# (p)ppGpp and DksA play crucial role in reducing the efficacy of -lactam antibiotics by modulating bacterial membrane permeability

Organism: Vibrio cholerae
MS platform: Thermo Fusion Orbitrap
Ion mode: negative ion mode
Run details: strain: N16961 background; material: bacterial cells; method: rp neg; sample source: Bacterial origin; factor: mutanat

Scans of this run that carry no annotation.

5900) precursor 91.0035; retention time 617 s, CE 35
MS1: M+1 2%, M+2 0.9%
          mz    Intensity
      52.101         0.84
      53.246         0.81
      58.478         0.95
      71.047         0.80
      73.669         1.00
      82.258         0.87

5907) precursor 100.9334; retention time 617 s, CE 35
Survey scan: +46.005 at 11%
          mz    Intensity
      51.021         0.84
      55.731         0.88
      56.114         0.93
      56.434         0.76
      69.003         0.84
      72.704         1.00
      74.653         0.93
      80.710         0.87

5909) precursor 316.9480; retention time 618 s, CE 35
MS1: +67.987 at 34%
          mz    Intensity
      88.040         0.16
      97.127         0.04
     112.985         1.00
     118.100         0.03
     180.972         0.05
     288.272         0.03

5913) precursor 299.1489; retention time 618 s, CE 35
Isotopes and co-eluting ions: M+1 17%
          mz    Intensity
      60.075         0.02
      60.083         0.02
      61.051         0.02
      79.038         0.02
     129.935         0.02
     183.012         0.12
     184.015         0.16
     185.008         0.50
     185.016         0.09
     186.015         0.06
     187.942         0.02
     199.023         0.05
     209.154         0.02
     251.143         0.02
     288.977         0.02
     299.146         1.00

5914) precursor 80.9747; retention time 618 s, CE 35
          mz    Intensity
      56.572         0.95
      62.505         0.85
      65.665         0.96
      65.686         0.90
      67.119         1.00

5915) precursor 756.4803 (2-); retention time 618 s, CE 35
          mz    Intensity
     173.544         0.03
     253.217         1.00
     254.220         0.06
     255.233         0.35
     265.148         0.11
     281.247         0.04
     452.279         0.05
     688.491         0.62
     756.476         0.11

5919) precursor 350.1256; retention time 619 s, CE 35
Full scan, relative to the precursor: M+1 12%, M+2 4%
          mz    Intensity
      61.988         0.06
      96.960         0.46
     265.148         1.00
     266.152         0.05
     350.125         0.05

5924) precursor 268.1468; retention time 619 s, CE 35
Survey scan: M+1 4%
          mz    Intensity
      81.952         0.04
      96.960         0.11
      98.956         1.00
      98.964         0.21
     268.146         0.62

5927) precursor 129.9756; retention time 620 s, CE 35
          mz    Intensity
      61.988         1.00

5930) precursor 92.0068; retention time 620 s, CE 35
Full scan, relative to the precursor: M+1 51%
          mz    Intensity
      50.023         0.68
      66.964         0.75
      86.879         1.00

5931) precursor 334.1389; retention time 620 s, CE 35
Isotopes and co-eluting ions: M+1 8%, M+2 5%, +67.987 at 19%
          mz    Intensity
      61.988         0.07
      96.960         0.65
      98.955         0.05
     129.975         0.06
     265.148         0.33
     266.151         1.00
     267.144         0.07

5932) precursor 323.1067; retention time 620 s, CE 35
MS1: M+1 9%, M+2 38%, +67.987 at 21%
          mz    Intensity
      96.960         0.58
     119.946         0.04
     178.992         0.07
     198.998         0.05
     219.005         0.05
     265.148         1.00
     266.151         0.05
     282.981         0.04
     323.106         0.05

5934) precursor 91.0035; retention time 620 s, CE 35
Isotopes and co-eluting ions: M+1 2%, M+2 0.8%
          mz    Intensity
      51.170         0.90
      53.481         0.93
      53.522         0.96
      54.538         0.84
      62.104         1.00
      67.854         0.87
      82.580         0.96

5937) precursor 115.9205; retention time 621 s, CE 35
          mz    Intensity
      54.913         0.08
      59.848         0.06
      84.284         0.07
      99.926         1.00
     113.594         0.07
     115.920         0.83

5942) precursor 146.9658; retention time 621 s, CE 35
          mz    Intensity
      61.988         1.00

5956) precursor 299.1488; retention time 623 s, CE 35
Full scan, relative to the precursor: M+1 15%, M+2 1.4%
          mz    Intensity
     183.012         0.11
     184.015         0.17
     185.008         0.68
     185.017         0.10
     186.015         0.03
     253.254         0.03
     299.149         1.00

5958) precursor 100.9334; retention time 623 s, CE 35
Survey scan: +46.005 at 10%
          mz    Intensity
      56.985         0.89
      60.068         0.90
      61.913         0.78
      92.115         1.00
      97.880         0.90

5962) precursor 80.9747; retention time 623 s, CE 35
          mz    Intensity
      54.118         1.00
      77.985         0.75

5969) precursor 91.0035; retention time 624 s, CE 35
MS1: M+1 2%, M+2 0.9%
          mz    Intensity
      54.693         0.85
      57.583         0.90
      72.306         0.87
      82.034         0.87
      86.808         0.96
      87.638         1.00

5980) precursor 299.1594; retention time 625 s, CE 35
          mz    Intensity
     183.012         0.13
     184.015         0.23
     185.008         1.00
     185.016         0.14
     186.016         0.15
     253.253         0.03

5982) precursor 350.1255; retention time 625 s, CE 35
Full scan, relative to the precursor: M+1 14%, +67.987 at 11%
          mz    Intensity
      61.988         0.11
      71.984         0.06
      96.960         0.45
     131.860         0.06
     190.901         0.06
     211.058         0.06
     216.029         0.05
     226.993         0.06
     246.999         0.08
     264.990         0.07
     265.148         1.00
     297.343         0.06
     310.917         0.06

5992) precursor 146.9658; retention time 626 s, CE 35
          mz    Intensity
      61.988         1.00

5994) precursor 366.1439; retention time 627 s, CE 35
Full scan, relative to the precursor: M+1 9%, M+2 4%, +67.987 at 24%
          mz    Intensity
     183.012         0.10
     184.014         0.05
     297.153         0.30
     298.156         1.00
     299.149         0.05

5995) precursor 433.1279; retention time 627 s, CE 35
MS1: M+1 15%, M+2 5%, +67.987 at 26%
          mz    Intensity
     297.153         1.00
     298.156         0.08
     365.140         0.06

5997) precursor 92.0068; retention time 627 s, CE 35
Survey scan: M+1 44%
          mz    Intensity
      63.123         1.00

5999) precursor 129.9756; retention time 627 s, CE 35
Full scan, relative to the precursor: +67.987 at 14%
          mz    Intensity
      61.988         1.00

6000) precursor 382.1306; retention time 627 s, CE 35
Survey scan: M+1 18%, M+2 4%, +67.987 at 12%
          mz    Intensity
      61.988         0.07
     183.012         0.10
     184.020         0.06
     297.153         1.00
     298.155         0.07
     382.131         0.06

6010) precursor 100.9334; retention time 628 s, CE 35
          mz    Intensity
      53.144         0.96
      55.773         0.82
      55.930         0.85
      59.836         0.82
      68.802         1.00
      84.434         0.92

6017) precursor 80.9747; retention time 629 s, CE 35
          mz    Intensity
      52.956         0.77
      53.352         1.00
      57.577         0.76
      59.995         0.81
      62.596         0.78
      62.741         0.71
      64.758         0.79
      64.761         0.82

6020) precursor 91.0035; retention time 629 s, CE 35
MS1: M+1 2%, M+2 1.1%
          mz    Intensity
      69.857         1.00
      71.010         0.88
